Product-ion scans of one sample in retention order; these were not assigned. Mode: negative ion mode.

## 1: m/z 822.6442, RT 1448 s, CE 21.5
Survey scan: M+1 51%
large (15-100%)	112.9842
small (0-15%)	68.9942

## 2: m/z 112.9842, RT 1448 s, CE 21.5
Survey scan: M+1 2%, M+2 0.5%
large (15-100%)	68.9942
small (0-15%)	112.9843

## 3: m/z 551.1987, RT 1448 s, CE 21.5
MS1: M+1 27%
large (15-100%)	112.9842
small (0-15%)	68.9942

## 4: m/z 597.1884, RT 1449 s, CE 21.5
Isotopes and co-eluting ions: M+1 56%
large (15-100%)	100.9320 / 115.9194 / 158.9744
small (0-15%)	112.9840

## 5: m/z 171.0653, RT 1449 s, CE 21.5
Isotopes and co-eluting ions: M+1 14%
large (15-100%)	127.0750 / 171.0658
small (0-15%)	67.9709 / 91.9440 / 109.0645 / 111.0810 / 127.1113 / 153.0918

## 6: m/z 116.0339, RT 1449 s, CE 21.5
large (15-100%)	99.9243
small (0-15%)	73.0279 / 98.0234

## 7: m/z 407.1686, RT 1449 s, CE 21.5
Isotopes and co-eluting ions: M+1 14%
large (15-100%)	70.8808 / 70.8851 / 112.9842
small (0-15%)	53.9910 / 224.0754 / 382.1499

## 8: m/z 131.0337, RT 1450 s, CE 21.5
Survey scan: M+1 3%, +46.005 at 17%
large (15-100%)	85.0643 / 87.0436 / 113.9246 / 131.0336
small (0-15%)	69.0330 / 79.0916 / 99.9242

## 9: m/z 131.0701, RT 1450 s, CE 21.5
large (15-100%)	85.0644 / 87.0436 / 113.9249 / 131.0702
small (0-15%)	59.0124 / 113.0230

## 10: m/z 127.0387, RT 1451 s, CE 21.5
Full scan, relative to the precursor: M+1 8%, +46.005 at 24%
large (15-100%)	76.9547 / 83.0487 / 127.0386

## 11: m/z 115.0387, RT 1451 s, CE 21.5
large (15-100%)	68.9942 / 99.9243
small (0-15%)	71.0122 / 97.9300 / 98.0231 / 109.1209 / 115.0387

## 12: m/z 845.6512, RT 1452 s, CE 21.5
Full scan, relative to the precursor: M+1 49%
large (15-100%)	70.7374 / 89.1538 / 98.2679 / 107.7271 / 243.9018

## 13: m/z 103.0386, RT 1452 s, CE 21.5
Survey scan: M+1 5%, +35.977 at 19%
large (15-100%)	57.0331 / 59.0487 / 103.0384
small (0-15%)	59.0121

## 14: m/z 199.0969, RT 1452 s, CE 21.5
large (15-100%)	71.0815 / 96.9249 / 110.9417 / 137.0956 / 155.1064 / 156.8940 / 199.0967
small (0-15%)	111.0802 / 127.1120 / 149.0590 / 155.0706

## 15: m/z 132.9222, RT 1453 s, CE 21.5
large (15-100%)	115.9193
small (0-15%)	100.9323 / 132.9222

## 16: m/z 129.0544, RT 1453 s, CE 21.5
large (15-100%)	52.9711 / 70.9661 / 70.9703 / 85.0281 / 86.0593 / 101.0226 / 129.0547
small (0-15%)	111.9287

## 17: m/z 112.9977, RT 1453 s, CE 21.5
large (15-100%)	68.9942

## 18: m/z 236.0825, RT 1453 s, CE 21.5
large (15-100%)	91.9297 / 103.9188 / 174.0084 / 176.0242 / 178.0399 / 219.2549 / 236.0833
small (0-15%)	90.9226 / 107.9249 / 190.9284 / 199.0435 / 203.9399

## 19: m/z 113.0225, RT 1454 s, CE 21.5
large (15-100%)	68.9942

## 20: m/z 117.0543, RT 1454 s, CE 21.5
large (15-100%)	73.0280 / 99.9243
small (0-15%)	71.0485 / 99.0072 / 100.9244 / 117.0541

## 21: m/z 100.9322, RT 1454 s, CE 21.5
large (15-100%)	100.9320
small (0-15%)	61.8929

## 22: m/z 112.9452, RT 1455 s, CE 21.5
large (15-100%)	68.9942

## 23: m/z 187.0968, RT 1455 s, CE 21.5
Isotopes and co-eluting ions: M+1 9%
large (15-100%)	125.0958 / 187.0968
small (0-15%)	59.0123 / 143.0702 / 143.8979 / 159.8927 / 169.0851

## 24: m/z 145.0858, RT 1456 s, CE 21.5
large (15-100%)	83.0487 / 99.0802 / 100.9321 / 101.0593 / 115.9193 / 145.0857
small (0-15%)	99.9245 / 116.9193 / 124.8694 / 127.0385

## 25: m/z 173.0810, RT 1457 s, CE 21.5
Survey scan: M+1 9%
large (15-100%)	111.0801 / 173.0809
small (0-15%)	59.0123 / 112.0841 / 115.9193 / 127.1115 / 129.0544 / 129.0908 / 129.8779 / 145.0854 / 155.0707

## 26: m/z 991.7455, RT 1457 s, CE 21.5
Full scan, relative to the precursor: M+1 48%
large (15-100%)	991.7452
small (0-15%)	71.0811 / 84.9554 / 205.2100 / 241.2167 / 255.2324 / 391.4331 / 405.8588 / 729.5209 / 735.5049 / 749.5182

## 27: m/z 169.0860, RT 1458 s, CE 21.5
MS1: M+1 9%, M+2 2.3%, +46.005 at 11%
large (15-100%)	125.0958 / 169.0859
small (0-15%)	70.0743 / 70.0785 / 71.0487 / 83.0488 / 97.0642 / 125.0593

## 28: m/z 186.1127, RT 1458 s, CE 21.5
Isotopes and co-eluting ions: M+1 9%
large (15-100%)	125.0959 / 186.1126
small (0-15%)	59.0121 / 139.8884 / 142.0939 / 142.8974 / 158.8919 / 169.0853

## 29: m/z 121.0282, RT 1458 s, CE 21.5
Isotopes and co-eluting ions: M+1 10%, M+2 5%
large (15-100%)	121.0281
small (0-15%)	62.3925 / 70.7935 / 70.7979 / 73.4695 / 75.1839 / 90.7640 / 94.0282

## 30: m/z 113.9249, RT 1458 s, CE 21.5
large (15-100%)	68.9942 / 69.9976 / 113.9250
small (0-15%)	59.0487 / 97.9296

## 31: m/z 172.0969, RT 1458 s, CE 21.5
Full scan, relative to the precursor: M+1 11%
large (15-100%)	71.0831 / 111.0801 / 172.0967
small (0-15%)	59.0123 / 71.0789 / 128.0780 / 129.0909

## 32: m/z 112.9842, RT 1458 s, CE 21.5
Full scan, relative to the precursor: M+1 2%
large (15-100%)	68.9942
small (0-15%)	112.9842

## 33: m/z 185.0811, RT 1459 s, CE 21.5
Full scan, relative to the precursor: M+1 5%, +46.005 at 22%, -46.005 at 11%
large (15-100%)	125.0961 / 140.8990 / 141.0909 / 156.8939 / 185.0811
small (0-15%)	65.0114 / 97.0641 / 103.9459 / 123.0798 / 127.8884 / 138.8898 / 139.8886 / 147.0922

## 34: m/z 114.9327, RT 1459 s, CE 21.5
large (15-100%)	68.9942 / 99.9242 / 114.9326
small (0-15%)	59.0123 / 67.9939 / 71.0121 / 71.0487 / 97.9299

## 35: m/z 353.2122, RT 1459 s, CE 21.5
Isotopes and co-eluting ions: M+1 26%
large (15-100%)	353.2122
small (0-15%)	50.9933 / 71.0833 / 77.9819

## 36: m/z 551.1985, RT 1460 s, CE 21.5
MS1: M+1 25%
large (15-100%)	68.8792 / 112.9842
small (0-15%)	68.9942

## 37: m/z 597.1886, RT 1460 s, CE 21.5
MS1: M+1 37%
large (15-100%)	100.9322 / 115.9193 / 158.9745
small (0-15%)	112.9840 / 213.0252 / 260.1108 / 322.0125 / 417.4454

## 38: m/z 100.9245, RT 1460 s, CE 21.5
large (15-100%)	100.9246
small (0-15%)	57.0329

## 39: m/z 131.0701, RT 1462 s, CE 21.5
large (15-100%)	85.0645 / 87.0437 / 99.9242 / 113.9247 / 131.0700
small (0-15%)	70.9560 / 113.0228

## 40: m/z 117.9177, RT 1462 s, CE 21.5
large (15-100%)	99.9243 / 117.9179
small (0-15%)	100.9245 / 101.9228

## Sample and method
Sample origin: Solanum lycopersicum
Acquired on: Thermo Q Exactive Plus Orbitrap
Preparation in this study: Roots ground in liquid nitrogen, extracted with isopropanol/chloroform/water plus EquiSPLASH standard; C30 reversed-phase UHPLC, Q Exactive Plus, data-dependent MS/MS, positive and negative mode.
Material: roots
Extract: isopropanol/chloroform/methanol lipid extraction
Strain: Moneymaker
Method: C30 reversed phase, negative mode
Treatment: control (no waterlogging)
Title: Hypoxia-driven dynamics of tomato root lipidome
